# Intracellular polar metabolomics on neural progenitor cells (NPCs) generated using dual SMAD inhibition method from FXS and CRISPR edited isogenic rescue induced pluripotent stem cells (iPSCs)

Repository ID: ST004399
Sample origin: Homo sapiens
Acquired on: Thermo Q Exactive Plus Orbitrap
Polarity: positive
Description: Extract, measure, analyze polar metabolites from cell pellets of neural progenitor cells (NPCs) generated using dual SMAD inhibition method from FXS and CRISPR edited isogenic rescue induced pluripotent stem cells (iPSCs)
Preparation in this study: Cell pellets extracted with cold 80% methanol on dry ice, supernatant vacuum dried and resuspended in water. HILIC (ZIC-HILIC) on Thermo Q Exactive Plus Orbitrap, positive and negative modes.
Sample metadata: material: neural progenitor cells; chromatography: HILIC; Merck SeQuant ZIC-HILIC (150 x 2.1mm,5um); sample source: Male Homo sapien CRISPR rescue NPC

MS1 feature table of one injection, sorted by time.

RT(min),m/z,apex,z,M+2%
7.32,82.945,6.6e4,-,-
7.32,149.026,5.4e4,-,-
7.32,148.116,5.4e4,-,-
7.34,197.128,3.2e5,-,-
7.34,385.128,1.1e5,-,-
7.34,220.133,8.2e4,-,-
7.34,278.247,8.1e4,-,-
7.34,292.035,7.6e4,-,-
7.34,136.067,7.0e4,-,-
7.34,402.143,6.6e4,-,-
7.34,91.095,6.3e4,-,-
7.34,103.087,5.6e4,-,-
7.34,215.157,5.2e4,-,-
7.34,182.084,4.6e4,-,-
7.37,255.101,2.3e5,-,-
7.37,192.113,2.3e5,-,-
7.37,212.103,1.9e5,-,-
7.37,118.082,1.7e5,-,-
7.37,279.118,9.0e4,-,-
7.37,165.066,8.7e4,-,-
7.37,248.113,6.0e4,-,-
7.37,122.086,5.9e4,-,-
7.37,211.144,5.9e4,-,-
7.37,250.988,5.6e4,-,-
7.37,224.139,5.5e4,-,-
7.37,209.128,5.4e4,-,-
7.37,124.052,4.9e4,-,-
7.37,97.040,4.9e4,-,-
7.39,213.094,2.1e5,-,-
7.39,344.090,1.9e5,-,-
7.39,189.087,1.6e5,-,-
7.39,222.116,1.4e5,-,-
7.39,333.168,1.1e5,-,-
7.39,212.081,1.0e5,-,-
7.39,174.102,8.9e4,-,-
7.39,269.039,8.7e4,-,-
7.39,220.108,7.3e4,-,-
7.39,173.201,6.7e4,-,-
7.39,163.098,6.7e4,-,-
7.39,150.055,5.8e4,-,-
7.39,118.092,5.3e4,-,-
7.39,128.143,5.2e4,-,-
7.41,247.057,3.7e5,-,-
7.41,180.086,3.7e5,-,-
7.41,149.128,3.6e5,-,-
7.41,91.055,2.2e5,-,-
7.41,140.070,1.1e5,-,-
7.41,259.092,1.0e5,-,-
7.41,141.006,9.2e4,-,-
7.41,203.102,7.9e4,-,-
7.41,207.097,7.3e4,-,-
7.41,185.055,6.9e4,-,-
7.41,122.086,6.9e4,-,-
7.41,98.984,6.2e4,-,-
7.41,207.017,5.0e4,-,-
7.41,134.071,4.3e4,-,-
7.44,168.076,2.7e5,-,-
7.44,172.060,1.1e5,-,-
7.44,147.055,6.9e4,-,-
7.44,168.032,6.4e4,-,-
7.46,297.111,2.1e5,-,-
7.46,212.109,9.2e4,-,-
7.46,117.066,6.6e4,-,-
7.46,122.077,6.5e4,-,-
7.46,237.123,4.4e4,-,-
7.48,158.154,3.7e5,-,-
7.48,267.137,2.8e5,-,-
7.48,189.123,2.6e5,-,-
7.48,304.086,1.1e5,-,-
7.48,211.996,4.1e4,-,-
7.51,212.105,2.4e5,-,-
7.51,262.128,1.8e5,-,-
7.51,287.059,9.3e4,-,-
7.51,230.186,8.4e4,-,-
7.51,160.076,7.5e4,-,-
7.53,236.149,1.1e5,-,-
7.53,196.133,5.1e4,-,-
7.53,101.060,4.3e4,-,-
7.56,91.055,3.3e5,-,-
7.56,183.086,1.6e5,-,-
7.56,165.076,1.4e5,-,-
7.56,83.050,8.7e4,-,-
7.56,112.896,6.3e4,-,-
7.56,180.129,4.2e4,-,-
7.58,219.097,2.3e5,-,-
7.58,129.055,1.7e5,-,-
7.58,119.049,1.3e5,-,-
7.58,147.065,9.0e4,-,-
7.58,322.106,7.8e4,-,-
7.58,178.114,5.6e4,-,-
7.60,102.128,4.3e5,-,-
7.60,289.041,1.3e5,-,-
7.60,662.059,8.0e4,-,-
7.60,79.229,6.3e4,-,-
7.60,236.035,5.6e4,-,-
7.63,505.047,1.2e5,-,-
7.63,721.054,1.0e5,-,-
7.63,660.062,9.2e4,-,-
7.63,401.158,5.7e4,-,-
7.63,611.054,4.6e4,-,-
